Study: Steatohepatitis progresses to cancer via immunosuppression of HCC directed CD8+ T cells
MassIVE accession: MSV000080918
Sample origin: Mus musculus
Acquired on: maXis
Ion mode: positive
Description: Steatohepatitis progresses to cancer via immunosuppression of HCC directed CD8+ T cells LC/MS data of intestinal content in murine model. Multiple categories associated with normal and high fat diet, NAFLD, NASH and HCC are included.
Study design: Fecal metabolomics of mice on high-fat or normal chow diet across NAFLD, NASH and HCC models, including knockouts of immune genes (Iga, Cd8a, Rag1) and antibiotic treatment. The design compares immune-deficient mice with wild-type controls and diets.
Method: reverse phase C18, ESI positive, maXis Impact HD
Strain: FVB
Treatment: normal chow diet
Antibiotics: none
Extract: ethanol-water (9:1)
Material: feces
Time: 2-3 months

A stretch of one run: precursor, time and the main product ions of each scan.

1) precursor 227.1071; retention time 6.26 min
91.0551 [21]
117.0717 [12]
117.9352 [6]
135.0403 [5]
140.0008 [15]
141.0650 [7]
145.9290 [5]
165.0665 [9]
166.0875 [9]
178.0751 [9]
178.1007 [7]
181.9427 [6]
185.0678 [11]
186.9568 [7]
194.8241 [10]
197.0838 [12]
205.0105 [10]
206.0550 [11]
206.1690 [9]
211.0736 [8]
212.0821 [5]
227.1086 [100]

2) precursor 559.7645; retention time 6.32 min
119.0871 [7]
127.0383 [28]
173.1331 [10]
179.1485 [7]
189.0057 [15]
190.9917 [9]
203.1808 [6]
249.0258 [12]
261.0280 [6]
323.0272 [10]
377.0947 [6]
383.0514 [6]
451.0809 [15]
464.2817 [8]
504.2217 [7]
521.3524 [8]
539.7597 [7]
548.2554 [100]
548.7631 [57]
549.2527 [19]
549.7493 [6]
557.2682 [11]

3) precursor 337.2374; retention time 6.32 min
85.0660 [13]
127.0768 [13]
133.1014 [16]
147.1145 [18]
163.0067 [14]
179.1374 [17]
191.1740 [13]
202.1625 [13]
253.8391 [19]
257.1425 [23]
260.1691 [13]
275.2360 [19]
288.0875 [17]
303.2194 [21]
306.1770 [16]
308.2203 [18]
310.2487 [15]
317.2254 [19]
325.1789 [15]
325.8510 [19]
335.2188 [81]
337.2354 [100]

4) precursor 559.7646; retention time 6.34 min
121.1021 [7]
127.0435 [9]
170.9949 [10]
204.0964 [8]
221.0482 [6]
246.0276 [7]
303.0427 [12]
305.0141 [9]
327.1255 [7]
353.2811 [6]
423.3682 [7]
450.7907 [11]
451.0816 [16]
475.2310 [9]
538.7779 [8]
539.2502 [10]
548.2550 [100]
548.7570 [44]
549.2388 [7]
549.2580 [8]
550.2622 [7]
557.2991 [15]

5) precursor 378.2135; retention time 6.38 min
121.1067 [14]
133.1060 [9]
161.1337 [9]
184.1232 [8]
190.9839 [25]
208.9958 [21]
209.1491 [9]
219.1796 [8]
251.0057 [18]
316.1935 [13]
346.1329 [11]
351.1911 [9]
354.1712 [8]
355.1980 [83]
355.6972 [50]
357.9662 [8]
361.1984 [19]
363.2943 [11]
366.7021 [100]
367.2036 [29]
368.7189 [18]
378.2086 [9]

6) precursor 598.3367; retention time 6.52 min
126.0177 [17]
162.0533 [74]
163.0566 [27]
190.0510 [16]
199.1031 [18]
208.0617 [100]
213.1660 [14]
227.1846 [10]
229.1657 [11]
255.1708 [11]
291.1804 [11]
330.1868 [11]
337.2530 [29]
338.2618 [10]
355.2607 [16]
462.2682 [31]
463.2611 [12]
464.2644 [11]
480.2702 [31]
498.3145 [13]
575.3298 [20]
580.3301 [12]

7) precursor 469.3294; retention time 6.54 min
88.0388 [21]
95.0859 [25]
119.0867 [27]
156.1053 [19]
159.1099 [20]
163.1517 [22]
175.1581 [19]
187.1478 [19]
189.1626 [18]
201.1625 [22]
209.1605 [20]
215.1413 [22]
215.1765 [29]
221.1890 [21]
247.1712 [21]
275.1546 [20]
285.2375 [41]
286.2422 [32]
365.2077 [30]
405.3192 [18]
453.3129 [41]
469.3341 [100]

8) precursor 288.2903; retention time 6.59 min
85.0986 [6]
99.0088 [6]
139.1082 [7]
143.0159 [7]
172.0769 [7]
173.0969 [8]
177.0655 [9]
185.0469 [8]
216.1871 [7]
218.0927 [9]
240.2481 [6]
248.1267 [10]
250.1375 [8]
252.2644 [8]
265.1473 [15]
268.2632 [15]
268.7330 [10]
270.2430 [7]
270.2813 [100]
271.2857 [38]
277.1538 [6]
288.2937 [97]

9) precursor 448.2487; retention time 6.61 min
117.0664 [9]
119.0837 [8]
121.0989 [10]
122.0280 [40]
131.0803 [10]
133.1000 [10]
135.1176 [15]
137.0992 [10]
143.0877 [10]
144.0883 [9]
157.1022 [13]
159.1177 [13]
190.0678 [11]
192.0257 [9]
219.1365 [10]
279.2249 [10]
280.2621 [10]
285.2434 [13]
343.7316 [8]
405.1956 [25]
445.2982 [14]
448.2499 [100]

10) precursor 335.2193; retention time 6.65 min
81.0709 [7]
167.0324 [5]
187.1504 [4]
220.1152 [9]
223.1374 [5]
228.1285 [5]
236.1124 [6]
240.9702 [6]
256.1658 [5]
274.2217 [5]
284.1623 [5]
286.1611 [5]
289.1822 [5]
301.2095 [4]
303.7032 [6]
310.1723 [5]
310.2004 [10]
315.1595 [6]
316.1941 [8]
333.1725 [6]
333.2013 [16]
335.2179 [100]

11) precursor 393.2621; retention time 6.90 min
95.0872 [2]
107.0863 [2]
142.0831 [2]
149.0235 [3]
159.1124 [4]
184.0730 [2]
197.1288 [2]
247.0819 [2]
298.1242 [2]
299.2529 [2]
335.1498 [2]
341.2020 [2]
350.6767 [2]
353.2133 [2]
354.2227 [2]
367.1763 [2]
373.2817 [4]
377.3145 [2]
391.1327 [2]
391.2440 [91]
391.3285 [5]
393.2605 [100]

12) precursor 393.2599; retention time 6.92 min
149.0247 [6]
161.1299 [1]
173.0843 [1]
203.1788 [1]
238.0867 [1]
243.0177 [1]
251.0999 [2]
267.0627 [1]
267.1183 [1]
294.9306 [1]
295.1049 [1]
305.8569 [2]
313.0503 [1]
353.1910 [1]
368.2204 [2]
376.3331 [1]
379.4206 [1]
390.7597 [2]
391.1732 [2]
391.2445 [44]
391.3264 [2]
393.2604 [100]

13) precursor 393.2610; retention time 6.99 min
105.0380 [2]
110.0721 [1]
119.0869 [1]
121.0269 [2]
123.1184 [2]
149.0256 [2]
149.1334 [2]
150.0301 [2]
151.0800 [1]
170.0596 [1]
262.0501 [2]
278.1687 [1]
298.9986 [2]
299.1054 [1]
313.8748 [1]
384.2659 [1]
388.3136 [2]
390.2029 [2]
390.2354 [2]
390.8355 [2]
391.2450 [91]
393.2596 [100]

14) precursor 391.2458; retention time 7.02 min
149.0235 [1]
167.0352 [1]
184.0730 [1]
203.0659 [1]
229.7996 [1]
234.2268 [1]
251.0007 [1]
260.9560 [1]
262.2267 [1]
335.2235 [1]
351.1670 [1]
362.7026 [1]
368.6608 [1]
389.2110 [1]
389.2667 [11]
391.2451 [100]

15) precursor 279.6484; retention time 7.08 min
81.0695 [34]
83.0802 [21]
84.0778 [22]
93.0711 [21]
95.0870 [22]
118.9202 [33]
119.0719 [24]
137.0358 [24]
149.0282 [40]
154.9416 [48]
174.8284 [28]
184.0724 [77]
210.9730 [76]
216.9802 [31]
228.9764 [29]
232.9876 [23]
240.1007 [100]
246.9848 [22]
248.1039 [31]
257.1497 [23]
258.1229 [28]
260.1270 [26]

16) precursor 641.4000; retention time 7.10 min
134.0627 [8]
152.0719 [7]
188.0954 [5]
194.1395 [3]
229.1411 [3]
231.1398 [3]
302.2988 [7]
317.2104 [4]
337.2862 [3]
361.2845 [3]
495.3000 [3]
528.6296 [3]
542.2438 [4]
590.1074 [3]
605.8456 [3]
630.5722 [3]
638.3662 [9]
638.4059 [12]
638.9048 [3]
639.3412 [4]
639.4091 [11]
641.4017 [100]

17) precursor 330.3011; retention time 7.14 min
87.0607 [7]
111.1164 [6]
116.1151 [5]
133.9039 [6]
142.0369 [6]
205.1675 [5]
257.1861 [5]
258.1250 [6]
261.0932 [6]
268.2930 [5]
280.1493 [5]
283.0581 [6]
296.1378 [5]
307.1687 [6]
311.2968 [7]
312.2930 [29]
313.3040 [5]
314.2085 [6]
316.6775 [5]
317.6840 [7]
321.1559 [7]
330.3022 [100]

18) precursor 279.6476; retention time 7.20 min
81.0710 [11]
86.0954 [26]
104.1065 [39]
109.0974 [10]
112.9905 [9]
131.0027 [30]
136.9326 [29]
149.0231 [10]
162.9481 [10]
163.0174 [12]
167.0470 [10]
180.9594 [12]
181.0232 [9]
184.0741 [100]
185.0790 [16]
192.9598 [12]
216.9765 [11]
224.1090 [8]
228.9791 [25]
240.0981 [17]
258.0404 [10]
271.1467 [8]

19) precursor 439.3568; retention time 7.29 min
81.0676 [9]
119.0856 [17]
121.0648 [9]
133.1014 [12]
145.1032 [9]
149.1313 [18]
161.1313 [14]
175.1575 [9]
189.1608 [12]
190.1643 [10]
191.1766 [13]
201.1663 [14]
203.1779 [17]
215.1806 [9]
217.1632 [11]
217.1964 [11]
235.1661 [9]
299.2584 [13]
421.3429 [11]
423.3187 [10]
437.3312 [11]
439.3594 [100]

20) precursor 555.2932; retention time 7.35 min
97.1012 [11]
109.0240 [10]
109.1019 [10]
155.0116 [73]
184.0745 [13]
204.1030 [8]
239.2391 [23]
313.2726 [100]
314.2797 [29]
317.0679 [33]
355.2839 [9]
385.2804 [28]
386.2804 [8]
393.2374 [28]
394.2455 [9]
401.2890 [9]
511.8488 [8]
537.2848 [18]
552.2897 [12]
553.2732 [9]
553.3580 [10]
555.2954 [51]

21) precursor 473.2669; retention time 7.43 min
136.9319 [19]
154.9400 [10]
189.1632 [14]
195.0068 [10]
228.9760 [8]
235.1754 [8]
299.2623 [18]
308.9407 [8]
313.2727 [24]
353.2654 [10]
425.3333 [9]
433.2324 [100]
434.2350 [23]
442.7285 [9]
443.2327 [11]
449.1944 [19]
451.7466 [16]
455.3195 [13]
457.3377 [7]
467.2050 [16]
471.3392 [28]
473.2685 [46]

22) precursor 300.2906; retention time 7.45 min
79.0563 [5]
149.0970 [4]
155.0992 [4]
163.1492 [4]
240.2657 [5]
241.1932 [10]
247.2508 [11]
249.1395 [7]
254.2827 [12]
255.2810 [6]
264.2707 [4]
265.2621 [4]
270.2789 [18]
279.8219 [5]
282.1152 [5]
282.2766 [11]
283.2839 [13]
284.2372 [6]
284.2896 [5]
285.2897 [4]
287.6996 [6]
300.2874 [100]

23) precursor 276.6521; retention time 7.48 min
105.0733 [50]
106.0734 [63]
107.0870 [72]
112.9900 [48]
118.8938 [74]
131.0043 [80]
135.1193 [61]
136.9331 [78]
155.1059 [46]
159.1131 [50]
184.0718 [100]
184.1219 [50]
195.0879 [65]
198.9730 [59]
220.1180 [54]
228.9750 [50]
231.9565 [67]
240.0252 [46]
244.9494 [65]
253.1373 [80]
254.1418 [78]
257.9978 [57]

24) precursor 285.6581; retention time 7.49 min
85.0998 [29]
93.0693 [25]
104.1091 [97]
118.9180 [42]
124.9991 [39]
136.9304 [41]
154.9409 [34]
162.9499 [32]
172.9509 [71]
184.0708 [44]
198.9700 [37]
210.9660 [37]
225.0499 [25]
226.9654 [33]
243.1349 [28]
243.7510 [60]
246.9990 [25]
266.2832 [76]
267.8435 [47]
268.3022 [55]
276.8716 [45]
277.1495 [100]

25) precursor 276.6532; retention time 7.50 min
95.0477 [52]
95.0855 [71]
104.1088 [79]
109.1000 [75]
112.9922 [100]
131.0238 [83]
137.0579 [60]
149.0953 [52]
151.1548 [73]
165.0314 [48]
167.0448 [56]
180.9582 [81]
182.9565 [54]
184.0695 [88]
185.9357 [58]
188.9225 [48]
190.9616 [54]
211.9406 [58]
221.1244 [62]
233.1357 [54]
240.2482 [77]
269.9913 [88]

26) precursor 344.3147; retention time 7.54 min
79.0543 [6]
81.0605 [6]
83.0890 [16]
85.0656 [6]
88.0770 [9]
95.0842 [6]
104.0999 [7]
145.9767 [6]
163.0684 [8]
167.0799 [13]
239.2527 [6]
270.2709 [9]
282.2790 [11]
300.2860 [16]
301.2875 [8]
313.2055 [10]
317.1654 [7]
325.2144 [9]
329.3361 [7]
334.7356 [7]
342.2492 [7]
344.3177 [100]

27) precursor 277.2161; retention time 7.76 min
79.0535 [8]
81.0567 [6]
81.0731 [7]
85.0995 [10]
93.0687 [14]
95.0743 [5]
107.0870 [10]
119.0884 [7]
123.1135 [5]
125.0018 [9]
125.1361 [5]
130.0745 [5]
135.1144 [9]
171.1149 [6]
179.1444 [9]
201.1605 [7]
231.1727 [5]
245.3077 [6]
259.1927 [5]
261.2117 [6]
263.2441 [6]
277.2178 [100]

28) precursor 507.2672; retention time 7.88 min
104.1063 [10]
176.9865 [6]
184.0728 [33]
195.0051 [28]
239.2337 [5]
262.1795 [4]
269.0303 [6]
313.2802 [13]
339.2944 [7]
343.1851 [5]
357.2434 [5]
365.3066 [13]
366.3108 [5]
407.3138 [5]
415.2196 [7]
445.2761 [6]
448.2241 [5]
490.2808 [5]
490.3619 [4]
504.3085 [6]
505.3132 [8]
507.2670 [100]

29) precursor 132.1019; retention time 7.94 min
86.0957 [82]
132.1016 [100]

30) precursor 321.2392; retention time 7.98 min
116.9685 [15]
147.1194 [9]
149.1308 [11]
152.0864 [10]
163.1462 [11]
167.0625 [10]
204.1384 [15]
210.0660 [9]
212.1060 [13]
237.0865 [17]
249.1318 [10]
255.1006 [9]
259.1085 [19]
270.1639 [16]
291.1852 [16]
302.1786 [11]
303.2302 [9]
308.1806 [10]
311.1946 [10]
317.1833 [20]
319.2257 [26]
321.2420 [100]

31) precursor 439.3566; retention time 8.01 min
109.1020 [18]
119.0857 [30]
127.0436 [14]
133.1007 [23]
163.1520 [19]
201.1630 [17]
203.1779 [16]
205.1567 [18]
229.1581 [12]
266.2867 [15]
272.2157 [15]
303.2195 [16]
327.2697 [12]
420.7841 [14]
421.2495 [15]
421.3115 [13]
421.3423 [13]
423.2820 [15]
423.3656 [15]
426.9598 [12]
437.3236 [22]
439.3594 [100]

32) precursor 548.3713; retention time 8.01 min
105.0688 [7]
125.0018 [9]
138.0575 [5]
149.0105 [5]
153.0814 [6]
166.0332 [6]
169.0984 [6]
172.9042 [6]
174.0909 [7]
179.0341 [5]
184.0729 [92]
190.9642 [7]
193.1137 [9]
240.0988 [7]
253.0889 [6]
329.6997 [6]
410.3494 [8]
487.3380 [6]
503.3145 [6]
545.3363 [10]
546.3246 [7]
548.3659 [100]

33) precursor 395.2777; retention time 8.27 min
125.1325 [10]
135.1171 [9]
155.0097 [19]
173.1312 [7]
175.1236 [7]
185.0126 [8]
190.1251 [9]
245.0365 [7]
259.0568 [7]
308.2538 [7]
321.2320 [9]
348.3674 [11]
350.3386 [13]
351.3440 [8]
353.2012 [9]
366.2202 [9]
370.1779 [8]
372.7213 [10]
384.6730 [7]
393.2698 [7]
393.3036 [9]
395.2806 [100]

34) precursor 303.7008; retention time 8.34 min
97.9934 [4]
105.0721 [5]
109.1007 [6]
123.1170 [4]
172.9512 [4]
201.1657 [9]
210.9643 [4]
211.2030 [6]
224.1669 [5]
233.1549 [5]
242.1605 [4]
251.1657 [4]
260.1696 [8]
281.1830 [8]
289.6890 [11]
290.6856 [6]
292.1370 [6]
292.1933 [100]
292.6941 [58]
293.1215 [4]
293.2029 [10]
301.1985 [6]

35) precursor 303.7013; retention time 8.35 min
97.9906 [8]
109.0963 [4]
118.9162 [6]
135.1180 [4]
161.0491 [7]
163.1463 [5]
179.0540 [6]
201.1644 [8]
233.1563 [8]
242.1641 [6]
251.1676 [8]
260.1694 [8]
263.1759 [4]
272.1759 [7]
281.1857 [7]
289.6926 [6]
291.1786 [14]
292.1930 [100]
292.6950 [43]
293.1904 [6]
299.6862 [5]
301.1998 [11]

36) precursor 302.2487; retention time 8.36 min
97.9902 [4]
107.0880 [4]
119.0852 [6]
143.0406 [5]
147.1266 [5]
175.1484 [6]
192.9600 [4]
211.1991 [5]
213.1640 [4]
215.1732 [5]
233.1590 [8]
242.1589 [5]
243.2104 [5]
260.1736 [11]
280.6874 [29]
285.2372 [7]
289.6906 [7]
292.1945 [100]
292.6946 [38]
293.1892 [6]
299.6708 [5]
300.1698 [6]

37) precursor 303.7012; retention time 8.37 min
97.9915 [20]
105.1197 [5]
147.1203 [11]
161.0494 [7]
161.1355 [7]
167.0443 [11]
172.9585 [7]
184.0777 [7]
188.1485 [5]
189.1677 [10]
201.1648 [4]
220.2420 [4]
224.1579 [6]
263.1707 [9]
272.1811 [6]
281.1860 [12]
289.6927 [8]
291.1733 [6]
292.1932 [100]
292.6941 [28]
301.2019 [5]
301.6839 [6]

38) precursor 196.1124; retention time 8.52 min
79.0125 [7]
79.0546 [5]
81.0679 [5]
82.0744 [7]
93.0681 [6]
96.0887 [5]
98.9737 [5]
113.0945 [7]
121.1022 [6]
131.0010 [22]
132.0874 [5]
134.1101 [5]
149.0134 [26]
149.1314 [5]
161.0882 [11]
161.1304 [7]
167.0222 [21]
179.1047 [5]
181.1548 [7]
189.9238 [8]
190.9494 [6]
196.1111 [100]

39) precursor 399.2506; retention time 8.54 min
99.1190 [6]
105.0340 [8]
114.1051 [7]
135.0638 [7]
159.1173 [5]
174.0937 [5]
199.1436 [7]
232.0608 [6]
245.1785 [7]
250.0979 [5]
255.2188 [6]
300.2374 [10]
312.3121 [5]
329.3187 [5]
349.3246 [6]
363.2493 [7]
367.2482 [8]
384.2816 [5]
397.2605 [5]
397.3175 [6]
397.3841 [11]
399.2539 [100]

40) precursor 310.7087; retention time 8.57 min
79.0561 [5]
93.0709 [7]
97.0981 [8]
175.1463 [9]
187.1494 [5]
222.1359 [5]
227.0846 [7]
231.1602 [12]
240.1636 [36]
249.1658 [11]
258.1762 [6]
288.1982 [7]
292.2655 [100]
293.2649 [27]
296.7007 [15]
297.2002 [7]
299.2017 [86]
299.7007 [61]
300.2022 [7]
308.2107 [25]
308.7076 [11]
309.1754 [5]

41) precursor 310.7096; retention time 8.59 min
110.0613 [6]
135.0779 [6]
175.1489 [7]
203.1832 [5]
230.1998 [5]
231.1567 [8]
240.1645 [21]
247.0331 [6]
249.1677 [27]
250.2186 [6]
278.6911 [6]
287.6928 [12]
288.1952 [5]
292.2641 [45]
293.2679 [14]
296.6968 [12]
299.1408 [8]
299.2024 [100]
299.7025 [38]
308.2102 [21]
308.7064 [19]
309.1338 [17]

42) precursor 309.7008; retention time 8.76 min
121.1010 [5]
159.1212 [6]
173.1319 [7]
213.1628 [5]
226.1712 [5]
230.1505 [9]
231.1553 [7]
239.1582 [22]
248.1667 [19]
249.1623 [9]
270.8009 [6]
276.1459 [5]
287.1880 [12]
295.6863 [21]
298.1467 [6]
298.1920 [100]
298.6934 [70]
299.1993 [30]
299.7057 [9]
307.1688 [5]
307.1955 [30]
307.6999 [12]

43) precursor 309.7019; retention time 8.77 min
97.9896 [7]
159.1085 [5]
163.1463 [5]
175.1508 [5]
202.1368 [4]
230.1509 [7]
239.1558 [15]
240.1615 [7]
248.1597 [7]
249.1612 [6]
257.1690 [6]
258.1715 [5]
281.1944 [5]
286.6884 [11]
295.6919 [11]
296.1854 [7]
298.1217 [4]
298.1940 [100]
298.6945 [26]
299.1983 [19]
307.2004 [29]
307.7063 [18]

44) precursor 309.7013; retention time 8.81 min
109.0966 [7]
135.1189 [6]
161.0534 [8]
171.1006 [7]
201.1697 [6]
203.1775 [10]
239.1584 [10]
240.1639 [7]
248.1598 [25]
249.1579 [6]
257.1680 [8]
286.6842 [6]
292.2653 [7]
295.6969 [13]
298.1926 [100]
298.6966 [27]
299.1995 [19]
300.1981 [6]
300.7098 [8]
306.2451 [6]
307.1985 [50]
307.7017 [25]

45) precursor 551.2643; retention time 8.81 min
184.0752 [8]
379.1909 [3]
393.2023 [2]
407.2257 [4]
419.2262 [2]
420.2065 [3]
435.2125 [4]
435.2471 [2]
436.2192 [3]
450.2338 [3]
451.2539 [4]
464.1977 [2]
465.2287 [2]
468.2669 [2]
495.2744 [9]
508.2421 [4]
523.2710 [17]
524.2690 [2]
537.0154 [3]
548.2944 [5]
549.3945 [3]
551.2632 [100]

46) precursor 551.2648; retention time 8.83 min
184.0712 [8]
198.9772 [4]
251.0958 [3]
395.8948 [3]
408.2336 [4]
421.2013 [5]
422.2384 [4]
446.1627 [4]
449.2321 [5]
451.2473 [6]
507.2400 [5]
519.3464 [3]
523.2672 [21]
531.3246 [6]
543.9691 [3]
548.3161 [3]
548.3430 [5]
548.4128 [3]
549.2553 [3]
549.3329 [7]
549.3995 [6]
551.2616 [100]

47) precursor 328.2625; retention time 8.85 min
97.0626 [4]
145.1022 [7]
163.1121 [4]
163.1479 [4]
171.1176 [7]
186.2193 [6]
199.1469 [6]
219.1721 [3]
220.2156 [4]
223.1503 [4]
237.2197 [4]
239.1587 [8]
267.1672 [4]
270.2343 [3]
291.6904 [4]
297.1797 [3]
298.1931 [19]
298.6857 [5]
307.2086 [5]
326.2060 [4]
326.3765 [100]
328.2593 [8]

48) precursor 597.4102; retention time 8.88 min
99.0413 [48]
123.0424 [8]
138.0640 [7]
147.0458 [8]
161.1309 [12]
173.1587 [9]
272.0625 [7]
297.2521 [7]
314.2859 [8]
403.3572 [30]
421.2808 [9]
422.3731 [7]
426.8044 [7]
462.2643 [27]
463.2816 [11]
480.2804 [7]
498.2851 [16]
574.2638 [7]
578.2941 [7]
594.4927 [8]
595.3954 [8]
597.4086 [100]

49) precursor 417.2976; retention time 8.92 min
93.0696 [10]
137.0584 [17]
157.1077 [10]
161.1330 [11]
175.1500 [14]
185.0696 [10]
199.1467 [11]
202.1259 [8]
211.1440 [9]
213.1040 [8]
240.1396 [10]
255.2114 [14]
264.1429 [9]
296.1808 [14]
319.1484 [15]
333.1629 [12]
335.1769 [17]
337.1927 [8]
363.1760 [17]
374.2644 [9]
415.2198 [15]
417.2960 [100]

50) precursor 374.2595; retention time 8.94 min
93.0686 [2]
95.0839 [4]
109.1011 [2]
112.0293 [3]
121.0333 [4]
131.0004 [8]
137.1311 [2]
149.0135 [10]
167.0210 [8]
175.1497 [3]
197.1172 [5]
223.0533 [5]
243.1428 [2]
245.2274 [5]
263.2368 [4]
264.2413 [3]
319.1913 [3]
337.2031 [29]
338.2085 [6]
355.2173 [5]
372.2614 [3]
374.2587 [100]

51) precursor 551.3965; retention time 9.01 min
83.0843 [3]
112.0295 [2]
131.0016 [7]
147.1160 [2]
149.0123 [7]
197.1201 [4]
206.1268 [7]
209.0457 [2]
243.1431 [11]
263.2331 [5]
319.1972 [3]
337.2085 [14]
338.2079 [2]
339.2110 [2]
371.2280 [4]
374.2581 [100]
374.7596 [47]
375.2589 [3]
375.7578 [3]
393.2309 [2]
524.2770 [2]
548.3181 [2]

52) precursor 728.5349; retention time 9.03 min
112.0315 [3]
130.9998 [6]
149.0102 [5]
197.1217 [8]
206.1232 [7]
223.0480 [2]
243.1449 [15]
263.2375 [4]
319.1936 [7]
337.2042 [19]
338.2084 [2]
355.2202 [3]
374.2585 [100]
374.7601 [48]
375.2625 [14]
377.2664 [47]
378.2672 [6]
393.2329 [3]
551.3973 [54]
551.8998 [36]
552.3993 [14]
552.9009 [4]

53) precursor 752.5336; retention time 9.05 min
184.0741 [11]
221.1224 [52]
263.2412 [18]
319.1907 [16]
337.2059 [27]
367.1902 [10]
374.2527 [31]
374.7584 [15]
395.2715 [8]
397.2303 [12]
398.2588 [100]
398.7574 [100]
399.2602 [25]
401.2507 [10]
534.3210 [8]
551.4019 [16]
572.9163 [11]
575.3950 [65]
575.9006 [49]
576.3993 [16]
576.8754 [8]
578.3926 [8]

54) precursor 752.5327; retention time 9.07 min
131.0007 [12]
135.0115 [9]
149.0203 [9]
206.0748 [12]
221.1209 [74]
263.0930 [11]
263.2357 [18]
337.2036 [22]
367.1987 [17]
374.2549 [57]
374.7640 [48]
397.2440 [10]
398.2604 [100]
398.7615 [59]
399.2639 [17]
401.2679 [14]
551.4058 [13]
575.3961 [71]
575.8928 [60]
576.4012 [18]
733.5114 [26]
752.5239 [19]

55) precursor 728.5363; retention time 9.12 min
131.0020 [4]
149.0130 [3]
197.1207 [5]
206.1245 [5]
243.1439 [4]
319.1941 [6]
337.2050 [23]
337.2721 [2]
338.2084 [4]
355.2146 [4]
374.2584 [100]
374.7603 [45]
375.2617 [10]
375.7579 [2]
377.2657 [37]
378.2713 [6]
393.2297 [4]
551.3962 [69]
551.8989 [42]
552.3994 [13]
552.9034 [4]
553.3979 [2]

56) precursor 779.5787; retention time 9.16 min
131.0013 [5]
149.0099 [6]
184.0740 [6]
203.1784 [4]
206.1255 [9]
319.1920 [10]
337.2038 [33]
355.2107 [5]
374.2587 [100]
374.7589 [51]
375.2558 [21]
393.2332 [5]
416.2952 [4]
416.7933 [5]
427.2984 [5]
551.4000 [26]
551.9000 [19]
552.4052 [11]
593.4252 [7]
602.4335 [18]
602.9460 [10]
693.9907 [5]

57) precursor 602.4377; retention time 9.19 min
146.0443 [13]
203.1789 [16]
206.1242 [17]
216.0603 [25]
319.2022 [15]
337.2086 [50]
353.1707 [14]
355.2145 [18]
374.2612 [100]
374.7595 [35]
416.2953 [45]
416.8088 [13]
425.2904 [24]
439.3409 [13]
475.2021 [13]
547.2285 [37]
566.3576 [13]
579.1172 [13]
579.2603 [19]
593.4269 [18]
593.9276 [21]
600.4392 [16]

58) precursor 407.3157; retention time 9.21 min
79.0515 [12]
111.0473 [13]
120.0827 [12]
123.0435 [100]
165.1702 [12]
173.0862 [15]
177.1698 [12]
183.0459 [17]
184.1158 [11]
188.1613 [11]
265.2450 [12]
287.1451 [12]
335.1584 [18]
361.2977 [19]
361.3258 [13]
366.2715 [13]
389.3030 [98]
390.3114 [47]
391.3113 [15]
405.2998 [49]
405.3436 [15]
407.3141 [97]

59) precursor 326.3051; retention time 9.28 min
81.0671 [4]
95.0858 [5]
109.1010 [7]
135.1154 [5]
151.1466 [6]
153.0944 [5]
156.0935 [6]
165.1133 [4]
179.1540 [10]
201.1139 [4]
208.0750 [5]
220.0839 [5]
250.2579 [5]
278.2569 [6]
280.2645 [6]
293.1894 [6]
301.1848 [5]
302.2144 [5]
309.2897 [5]
314.2021 [5]
324.7362 [4]
326.3075 [100]

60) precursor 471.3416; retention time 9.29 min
118.0838 [5]
144.0585 [4]
147.1148 [5]
149.0960 [4]
157.0977 [5]
160.1110 [5]
164.9758 [5]
191.1795 [7]
248.1388 [5]
292.2628 [5]
321.2231 [5]
321.2777 [11]
337.2034 [7]
355.2779 [8]
416.8067 [5]
437.4771 [6]
451.2204 [5]
457.3101 [7]
469.2543 [11]
469.2921 [8]
469.3608 [7]
471.3409 [100]
